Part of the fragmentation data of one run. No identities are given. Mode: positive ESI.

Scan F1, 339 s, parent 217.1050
217.1060: I = 100
134.0697: I = 2
126.9778: I = 1
124.9595: I = 2
87.0414: I = 2

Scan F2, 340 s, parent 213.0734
213.0725: I = 100
141.1246: I = 12

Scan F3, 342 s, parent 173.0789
173.0797: I = 100
171.0603: I = 7
155.0702: I = 7
150.0156: I = 13
137.0638: I = 5
133.9514: I = 6
97.0428: I = 10
87.0418: I = 7

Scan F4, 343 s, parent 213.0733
213.0750: I = 100
196.1299: I = 9
195.1254: I = 12
185.7827: I = 13
170.0570: I = 10
139.0867: I = 9

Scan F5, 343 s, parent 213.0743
213.0730: I = 100
198.8803: I = 3
187.0747: I = 5
81.0674: I = 6

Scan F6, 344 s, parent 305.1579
305.1597: I = 100
303.1405: I = 48
303.0946: I = 12
287.2765: I = 9
270.9829: I = 9
263.9108: I = 14
258.0990: I = 8
199.1709: I = 9

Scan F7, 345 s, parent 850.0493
850.0446: I = 12
809.0051: I = 19
808.0019: I = 100
675.9775: I = 12
563.9558: I = 5
543.9661: I = 6
246.9202: I = 6
245.9343: I = 10
243.9421: I = 4
175.9855: I = 6

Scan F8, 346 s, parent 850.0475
850.0466: I = 19
809.0088: I = 12
807.9965: I = 100
675.9744: I = 5
563.9603: I = 3
543.9583: I = 4
319.9374: I = 3
299.9279: I = 3
245.9357: I = 12
182.9750: I = 3

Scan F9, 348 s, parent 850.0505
850.0515: I = 16
809.0028: I = 14
808.0009: I = 100
675.9819: I = 6
543.9587: I = 3
541.9694: I = 3
368.9845: I = 3
299.9223: I = 5
245.9370: I = 8
212.9157: I = 3

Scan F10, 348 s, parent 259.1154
259.1162: I = 100
257.2663: I = 3
237.8960: I = 2
213.0648: I = 1
79.0518: I = 3

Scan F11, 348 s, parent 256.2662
256.2649: I = 100
116.1070: I = 10
107.0676: I = 7
97.0980: I = 10
89.0782: I = 11
88.9849: I = 4
88.0770: I = 10
83.0860: I = 12

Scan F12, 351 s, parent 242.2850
242.2876: I = 100
175.9878: I = 5
121.1025: I = 6
85.1012: I = 11

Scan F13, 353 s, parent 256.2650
256.2611: I = 100
231.9003: I = 6
228.2332: I = 6
163.1467: I = 8
159.1012: I = 6
159.0114: I = 6
131.1255: I = 7
116.1088: I = 8
111.0854: I = 8
89.0615: I = 7

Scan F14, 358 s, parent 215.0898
215.0890: I = 100
181.1513: I = 2
162.9056: I = 3
146.9789: I = 3

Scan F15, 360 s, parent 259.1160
259.1177: I = 100
257.1056: I = 2
236.8891: I = 2
235.8680: I = 3
199.0904: I = 2
121.1017: I = 3
119.0800: I = 3
115.0405: I = 2

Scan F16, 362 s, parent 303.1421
303.1420: I = 100
301.1276: I = 33
260.8793: I = 16
255.0881: I = 10
239.8802: I = 10
169.0863: I = 9
166.1652: I = 13
160.0928: I = 10
156.1462: I = 12
142.0643: I = 16

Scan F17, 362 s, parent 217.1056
217.1061: I = 100
215.0898: I = 2
154.0708: I = 2
151.9397: I = 2

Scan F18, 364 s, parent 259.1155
259.1177: I = 100
257.2950: I = 4
257.1015: I = 5
240.2435: I = 5
213.0789: I = 5
209.8921: I = 4
185.0325: I = 3
117.0903: I = 5
103.0949: I = 4
101.0642: I = 7

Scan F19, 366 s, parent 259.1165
259.1147: I = 100
257.2665: I = 5
96.3655: I = 5

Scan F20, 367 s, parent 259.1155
259.1151: I = 100
257.0947: I = 2
252.9461: I = 2
209.8924: I = 2
105.1102: I = 2
81.0733: I = 3

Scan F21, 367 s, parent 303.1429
303.1404: I = 100
301.1245: I = 62
301.0864: I = 11
270.9755: I = 9
215.9054: I = 11
162.9067: I = 12
113.0466: I = 15

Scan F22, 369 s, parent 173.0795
173.0795: I = 100
156.1079: I = 13
119.0826: I = 5
87.0427: I = 7

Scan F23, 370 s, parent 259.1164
259.1166: I = 100
257.1393: I = 3
244.0902: I = 3
224.1426: I = 4
139.0760: I = 3
121.0839: I = 3
111.0858: I = 3
102.0623: I = 3
98.0677: I = 4
85.0583: I = 2

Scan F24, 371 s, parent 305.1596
305.1577: I = 100
303.1434: I = 88
302.3499: I = 6
266.1953: I = 7
259.2374: I = 8
228.1956: I = 8
199.1654: I = 8
185.8919: I = 10
162.9040: I = 7
89.0583: I = 9

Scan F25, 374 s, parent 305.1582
305.1547: I = 100
303.3022: I = 25
303.1418: I = 60
286.2672: I = 9
234.1792: I = 11
215.1803: I = 9
207.9653: I = 11
171.0703: I = 11
137.0929: I = 11
111.0804: I = 11

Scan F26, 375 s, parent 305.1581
305.1572: I = 100
303.2265: I = 7
303.1389: I = 55
259.1130: I = 7
242.8679: I = 7
234.0946: I = 9
199.1713: I = 12
180.9113: I = 8
136.0637: I = 9
83.0856: I = 10

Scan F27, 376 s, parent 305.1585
305.1608: I = 100
303.3095: I = 3
303.1409: I = 57
280.8411: I = 9
261.9148: I = 5
243.8637: I = 6
200.1663: I = 6
150.9452: I = 7
89.0552: I = 8

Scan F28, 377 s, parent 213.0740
213.0728: I = 100
180.9200: I = 10
179.1432: I = 18
111.0800: I = 11
105.0343: I = 15
95.0821: I = 16
83.0802: I = 7

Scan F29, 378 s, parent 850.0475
850.0532: I = 23
810.0116: I = 4
808.9988: I = 19
807.9976: I = 100
675.9845: I = 7
563.9578: I = 5
543.9553: I = 6
299.9256: I = 5
245.9393: I = 6
175.1347: I = 5

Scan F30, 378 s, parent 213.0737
213.0733: I = 100
154.1222: I = 24
97.0651: I = 19

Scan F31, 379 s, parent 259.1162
259.1149: I = 100
257.2601: I = 2
252.9484: I = 4
235.8743: I = 3
223.1254: I = 2
202.8689: I = 2
131.9944: I = 2
120.0808: I = 2

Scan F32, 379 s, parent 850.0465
850.0544: I = 9
808.9980: I = 16
807.9990: I = 100
675.9857: I = 16
563.9655: I = 5
451.9532: I = 5
319.9407: I = 5
247.9387: I = 5
246.9242: I = 4
245.9361: I = 5

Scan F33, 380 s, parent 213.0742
213.0714: I = 100
153.1081: I = 12
113.0958: I = 14

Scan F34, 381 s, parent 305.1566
305.1584: I = 100
303.1438: I = 68
247.2166: I = 10
232.9420: I = 6
200.1671: I = 12
199.1711: I = 10
119.0608: I = 12

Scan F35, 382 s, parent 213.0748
213.0732: I = 100
141.0544: I = 9
121.1035: I = 7
107.0865: I = 10
101.0615: I = 13

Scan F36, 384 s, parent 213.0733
213.0726: I = 100
130.0682: I = 8
112.0767: I = 8

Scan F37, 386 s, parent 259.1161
259.1147: I = 100
240.2672: I = 2
210.8857: I = 2

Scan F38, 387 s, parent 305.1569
305.1568: I = 100
303.1447: I = 70
201.1423: I = 7
199.1674: I = 10
199.1350: I = 11
180.1458: I = 10
171.0845: I = 7
137.0967: I = 10
133.0956: I = 9
83.0834: I = 10

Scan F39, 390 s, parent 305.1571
305.1569: I = 100
303.1378: I = 59
303.0791: I = 9
301.8011: I = 3
269.1972: I = 9
251.0880: I = 7
184.9254: I = 9

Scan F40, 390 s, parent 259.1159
259.1134: I = 100
257.2692: I = 3
251.0399: I = 2
236.8916: I = 3
234.9411: I = 4
213.0720: I = 3
174.1629: I = 4
129.0936: I = 3
125.0942: I = 2
103.0759: I = 2

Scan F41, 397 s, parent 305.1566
305.1575: I = 59
303.1386: I = 100
285.2178: I = 9
282.8459: I = 15
262.8384: I = 14
243.1403: I = 8

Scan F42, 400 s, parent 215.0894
215.0896: I = 100
181.1590: I = 2
158.9514: I = 4

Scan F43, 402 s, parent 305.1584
305.1564: I = 100
303.1422: I = 37
303.0883: I = 8
302.1288: I = 8
294.7128: I = 11
223.1169: I = 11
178.0662: I = 11

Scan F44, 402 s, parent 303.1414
303.1457: I = 100
301.2803: I = 7
301.1259: I = 14
301.0948: I = 12
253.2600: I = 10
223.9945: I = 14
173.9964: I = 7
159.0813: I = 6
109.1025: I = 9
89.0621: I = 12

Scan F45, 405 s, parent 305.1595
305.1581: I = 100
303.1423: I = 68
303.1122: I = 23
302.6748: I = 4
224.8721: I = 14
212.2309: I = 8
198.1614: I = 11

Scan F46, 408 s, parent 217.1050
217.1047: I = 100
215.1138: I = 1
215.0813: I = 2
117.0484: I = 1

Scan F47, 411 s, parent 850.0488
850.0529: I = 17
809.0065: I = 30
808.0010: I = 100
675.9835: I = 7
563.9656: I = 4
543.9709: I = 4
248.9123: I = 5
246.9194: I = 4
245.9341: I = 12
87.0453: I = 11

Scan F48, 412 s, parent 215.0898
215.0888: I = 100
198.1061: I = 4
134.0733: I = 3
121.0279: I = 3

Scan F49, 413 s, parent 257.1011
257.1038: I = 100
211.0609: I = 15
177.1144: I = 17

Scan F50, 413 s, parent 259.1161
259.1158: I = 100
257.0931: I = 2
241.1512: I = 2
234.9176: I = 2
185.9230: I = 3
144.1472: I = 2

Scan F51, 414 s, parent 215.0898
215.0889: I = 100
181.1623: I = 2
154.9687: I = 2

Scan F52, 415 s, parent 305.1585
305.1591: I = 100
303.2602: I = 19
303.1461: I = 53
303.0983: I = 10
287.2000: I = 9
227.2022: I = 10
199.1737: I = 14
181.1610: I = 11
121.1017: I = 10
99.0792: I = 9

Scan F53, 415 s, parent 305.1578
305.1555: I = 100
303.1390: I = 67
276.1071: I = 7
259.1589: I = 9
199.1682: I = 22
191.0218: I = 9
177.9870: I = 10
164.9103: I = 7
159.0851: I = 7
80.9467: I = 9

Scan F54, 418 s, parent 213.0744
177.0997: I = 44
170.0528: I = 100
97.1021: I = 53
89.0568: I = 93

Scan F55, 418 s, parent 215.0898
215.0901: I = 100
81.0720: I = 4

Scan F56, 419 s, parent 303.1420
303.1428: I = 100
301.1200: I = 12
299.9953: I = 4
260.0502: I = 12
244.8247: I = 7
240.8726: I = 6
209.2392: I = 5
199.1744: I = 11
145.0981: I = 10

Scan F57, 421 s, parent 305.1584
305.1560: I = 100
303.1398: I = 62
303.1028: I = 7
302.9144: I = 5
262.2526: I = 7
183.0523: I = 7
180.9161: I = 6
165.0295: I = 8
163.8287: I = 8
89.0581: I = 9

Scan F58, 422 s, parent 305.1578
305.1587: I = 98
303.2383: I = 7
303.1413: I = 100
286.8120: I = 10
285.1412: I = 9
215.0316: I = 14
199.1589: I = 13

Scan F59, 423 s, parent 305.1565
305.1574: I = 100
303.1399: I = 51
249.2503: I = 7
199.1766: I = 5

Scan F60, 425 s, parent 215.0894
215.0884: I = 100
201.1207: I = 3

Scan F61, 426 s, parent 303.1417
303.1423: I = 100
301.2841: I = 10
301.1273: I = 38
281.2429: I = 11
261.0343: I = 15
219.1401: I = 10
163.1322: I = 9
149.0621: I = 9
131.0802: I = 9
92.9695: I = 8

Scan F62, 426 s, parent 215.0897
215.0882: I = 100
188.1247: I = 5
184.0814: I = 6
181.1550: I = 3
179.1923: I = 2
179.1404: I = 4

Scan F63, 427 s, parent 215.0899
215.0884: I = 100
156.0687: I = 4
154.1195: I = 6
109.1004: I = 5

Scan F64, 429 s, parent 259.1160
259.1157: I = 100
254.8621: I = 4
240.1727: I = 5
234.8738: I = 3
201.1656: I = 2
147.0675: I = 3
121.1027: I = 4

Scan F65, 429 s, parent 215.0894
215.0894: I = 100
199.1165: I = 4
197.9297: I = 2
184.0876: I = 2
141.0725: I = 3
119.0900: I = 3
97.0664: I = 3

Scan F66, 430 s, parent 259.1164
259.1162: I = 100
255.3070: I = 1
252.9519: I = 3
100.0753: I = 4

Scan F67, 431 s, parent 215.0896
215.1307: I = 4
215.0897: I = 100
213.6181: I = 4

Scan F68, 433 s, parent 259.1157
259.1152: I = 100
256.9302: I = 1
256.7654: I = 1
255.7936: I = 1
253.8889: I = 2
173.0588: I = 2

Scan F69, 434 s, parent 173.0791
173.0801: I = 100
126.9699: I = 14
119.9451: I = 15
111.0791: I = 5
88.0730: I = 11

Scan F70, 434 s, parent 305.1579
303.1736: I = 9
303.1325: I = 100
231.8706: I = 17

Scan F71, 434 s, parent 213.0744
213.1820: I = 15
213.1536: I = 16
213.1114: I = 10
213.0763: I = 100

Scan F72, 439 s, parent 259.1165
259.1163: I = 100
235.9356: I = 3
234.9386: I = 3
216.1113: I = 4
202.0805: I = 3
123.1209: I = 4
95.0864: I = 3
83.0125: I = 4

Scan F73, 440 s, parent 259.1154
259.1165: I = 100
257.2670: I = 3
257.1122: I = 3
257.0937: I = 4
179.0287: I = 2
164.1560: I = 2
83.0601: I = 4

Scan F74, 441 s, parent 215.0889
215.0893: I = 100
130.0591: I = 3

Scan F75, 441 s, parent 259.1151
259.1143: I = 100
221.9000: I = 4
215.1776: I = 2
200.1964: I = 2
174.1870: I = 2
163.1539: I = 2
144.0882: I = 3
89.0591: I = 3

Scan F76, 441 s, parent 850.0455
850.0491: I = 12
846.6053: I = 5
809.0033: I = 23
808.0037: I = 100
693.9975: I = 6
675.9847: I = 15
563.9658: I = 6
246.9230: I = 11
245.9394: I = 13
243.9410: I = 5

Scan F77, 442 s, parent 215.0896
215.0897: I = 100
105.0603: I = 6

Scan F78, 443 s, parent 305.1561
305.1559: I = 100
303.1409: I = 76
262.9034: I = 5
161.9000: I = 12
141.0449: I = 6
117.0637: I = 11

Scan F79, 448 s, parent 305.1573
305.1558: I = 100
303.1409: I = 79
303.1057: I = 15
283.9121: I = 7
195.1392: I = 8
179.1453: I = 7
164.9323: I = 7
117.0521: I = 7
109.1015: I = 6
96.0843: I = 9

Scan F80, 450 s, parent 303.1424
303.1447: I = 100
301.2428: I = 13
298.2698: I = 8
189.1258: I = 16
161.1375: I = 18
149.0920: I = 14

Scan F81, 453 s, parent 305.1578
305.1576: I = 100
303.1427: I = 26
303.1100: I = 9
257.1101: I = 7
242.8696: I = 4
199.1684: I = 5
181.0785: I = 8
133.1055: I = 7
123.0811: I = 5
121.0312: I = 7

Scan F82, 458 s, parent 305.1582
305.1552: I = 100
303.1378: I = 61
282.3520: I = 3
281.8149: I = 9
267.2097: I = 5
199.1664: I = 8
190.0955: I = 12
111.1192: I = 10
95.0576: I = 8

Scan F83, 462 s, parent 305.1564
305.1592: I = 100
303.1432: I = 45
270.2226: I = 6
205.1030: I = 6
199.1700: I = 11
197.0609: I = 7
159.1191: I = 5

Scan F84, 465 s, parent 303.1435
303.1422: I = 100
301.2048: I = 6
301.1413: I = 15
301.1116: I = 7
260.8466: I = 11
259.1070: I = 9
203.1409: I = 9
182.1567: I = 11
113.0602: I = 11

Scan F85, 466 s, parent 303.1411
303.1429: I = 100
301.1259: I = 15
301.1004: I = 16
266.0799: I = 12
262.8253: I = 8
256.0897: I = 11
235.0972: I = 10
175.1096: I = 10
166.1053: I = 8
121.0055: I = 10

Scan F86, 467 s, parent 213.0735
213.0725: I = 100
195.1706: I = 10
195.1265: I = 16
184.1715: I = 8
172.0469: I = 9
170.0406: I = 8
167.0446: I = 8

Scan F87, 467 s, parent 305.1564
305.1568: I = 100
303.3078: I = 7
303.1470: I = 77
303.0605: I = 3
286.8226: I = 5
280.8369: I = 5
205.1189: I = 3
199.1639: I = 6
164.9037: I = 5
102.0917: I = 7

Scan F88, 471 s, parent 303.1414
303.1403: I = 100
301.1241: I = 21
291.0563: I = 10
289.1993: I = 14
268.1773: I = 5
199.1711: I = 11
133.0861: I = 12

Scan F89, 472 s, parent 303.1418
303.1424: I = 100
301.1260: I = 65
280.9070: I = 17
277.1869: I = 10
231.8757: I = 18
223.1288: I = 10
214.0773: I = 10
175.0798: I = 14
119.0785: I = 10
102.0859: I = 9

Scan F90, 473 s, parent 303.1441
303.1446: I = 100
301.1688: I = 5
301.1263: I = 17
300.8352: I = 7
279.9153: I = 7
245.1216: I = 5
109.1020: I = 11

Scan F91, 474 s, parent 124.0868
124.0857: I = 100
123.9680: I = 3
123.0929: I = 11
123.0612: I = 3

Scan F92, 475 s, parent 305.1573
305.1571: I = 90
303.1405: I = 100
303.0987: I = 9
257.0977: I = 13
199.1726: I = 17

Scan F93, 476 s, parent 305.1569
305.1587: I = 50
303.1399: I = 100
303.0974: I = 7
81.0693: I = 11

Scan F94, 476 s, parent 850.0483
850.0462: I = 11
809.0029: I = 13
808.0007: I = 100
675.9817: I = 7
655.9744: I = 5
563.9761: I = 4
319.9334: I = 4
245.9379: I = 8
175.1346: I = 4
117.0908: I = 5

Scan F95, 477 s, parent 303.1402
303.1382: I = 100
301.2807: I = 12
301.2069: I = 18
301.1265: I = 66
239.8658: I = 12
186.0899: I = 15
163.1082: I = 10
162.9039: I = 10
119.0897: I = 22
115.0815: I = 22

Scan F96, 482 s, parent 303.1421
303.1387: I = 100
301.1222: I = 15
245.0370: I = 11
199.1693: I = 7
162.9022: I = 4
129.0698: I = 8
99.0816: I = 8
95.0870: I = 4
81.0691: I = 9

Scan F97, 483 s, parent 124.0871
124.0870: I = 100
83.0591: I = 4

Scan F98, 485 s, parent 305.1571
305.1551: I = 100
303.1853: I = 10
303.1414: I = 67
287.1913: I = 10
257.0918: I = 6
199.1731: I = 36
136.0874: I = 13

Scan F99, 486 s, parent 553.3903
553.3935: I = 100
551.6248: I = 25
550.6277: I = 34
314.1875: I = 13
313.1820: I = 71
298.3417: I = 6
207.2148: I = 5
125.0882: I = 6
109.0951: I = 5
95.0156: I = 6

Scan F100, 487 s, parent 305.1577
303.1419: I = 100
267.1349: I = 5
257.0935: I = 9
244.1807: I = 8
238.2531: I = 3
177.0659: I = 8
89.0618: I = 8
87.0469: I = 7

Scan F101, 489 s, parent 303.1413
303.1425: I = 100
301.1219: I = 29
301.0624: I = 18
239.8947: I = 19
199.0641: I = 21
195.1346: I = 13
129.0690: I = 14
97.0630: I = 12
96.0943: I = 19
84.0798: I = 16

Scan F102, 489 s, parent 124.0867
124.0875: I = 100
123.0921: I = 14

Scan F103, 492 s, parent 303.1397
303.1395: I = 100
301.1527: I = 8
301.1240: I = 29
167.1073: I = 12
156.0843: I = 10
154.0571: I = 10
113.0582: I = 13
95.0451: I = 11

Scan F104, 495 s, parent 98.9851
98.9849: I = 100
98.9672: I = 13
98.0715: I = 41

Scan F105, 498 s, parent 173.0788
173.0804: I = 100
159.1732: I = 8
128.9872: I = 7
126.9632: I = 7
119.9500: I = 5
109.1047: I = 6
98.0630: I = 9

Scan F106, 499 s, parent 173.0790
173.0779: I = 100
83.9281: I = 6

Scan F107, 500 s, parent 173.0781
173.0781: I = 100
167.9985: I = 5
156.1072: I = 7
148.9782: I = 13
139.1177: I = 7
130.0616: I = 7

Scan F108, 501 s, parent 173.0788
173.0803: I = 100
149.9651: I = 23
137.9703: I = 10
117.9364: I = 11
109.1069: I = 12

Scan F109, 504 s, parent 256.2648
256.2655: I = 100
241.9570: I = 7
239.1476: I = 8
203.1831: I = 20
133.0970: I = 13
116.1021: I = 4
88.0731: I = 19

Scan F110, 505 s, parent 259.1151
259.1156: I = 100
257.1431: I = 2
249.9097: I = 1
180.9266: I = 1
175.1113: I = 2
175.0625: I = 1
95.0852: I = 1
81.0670: I = 1

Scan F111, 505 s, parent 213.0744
213.0769: I = 100
195.1695: I = 15
195.1234: I = 25
172.0720: I = 11
161.1089: I = 12
156.1747: I = 12
133.0832: I = 17
100.0363: I = 9
89.0882: I = 5
89.0436: I = 5

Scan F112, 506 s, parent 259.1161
259.1158: I = 100
257.3014: I = 1
244.1116: I = 2
230.2445: I = 1
216.0725: I = 1
169.1757: I = 1
165.0181: I = 1

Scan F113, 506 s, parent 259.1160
259.1158: I = 100
256.8022: I = 2
242.1403: I = 2
241.1965: I = 1
240.1991: I = 2
147.1084: I = 2
141.1256: I = 3
114.0617: I = 2
109.1011: I = 2
92.0557: I = 2

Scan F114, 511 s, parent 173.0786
173.0798: I = 100
144.9733: I = 15
131.0712: I = 13
126.9704: I = 12
126.0524: I = 12
103.0529: I = 7

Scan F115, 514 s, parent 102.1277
102.1267: I = 100
102.0903: I = 11
102.0741: I = 10
101.0730: I = 44

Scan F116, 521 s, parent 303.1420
303.1444: I = 100
301.1321: I = 32
286.0135: I = 3
283.2627: I = 8
225.1883: I = 7
202.1159: I = 12
187.0137: I = 12
90.0649: I = 7

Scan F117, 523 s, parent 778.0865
736.0470: I = 24
695.0003: I = 14
693.9916: I = 100
292.2187: I = 8
243.9430: I = 19
233.1771: I = 17
117.0893: I = 36
99.0790: I = 11
87.0420: I = 14
83.0835: I = 9

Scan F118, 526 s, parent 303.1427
303.1428: I = 100
301.1339: I = 44
299.8842: I = 6
284.2969: I = 8
258.2792: I = 8
202.0927: I = 7
190.0919: I = 5
189.1643: I = 7
98.0312: I = 9

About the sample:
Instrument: maXis
Run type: blank
Project: AMG 500 09202016
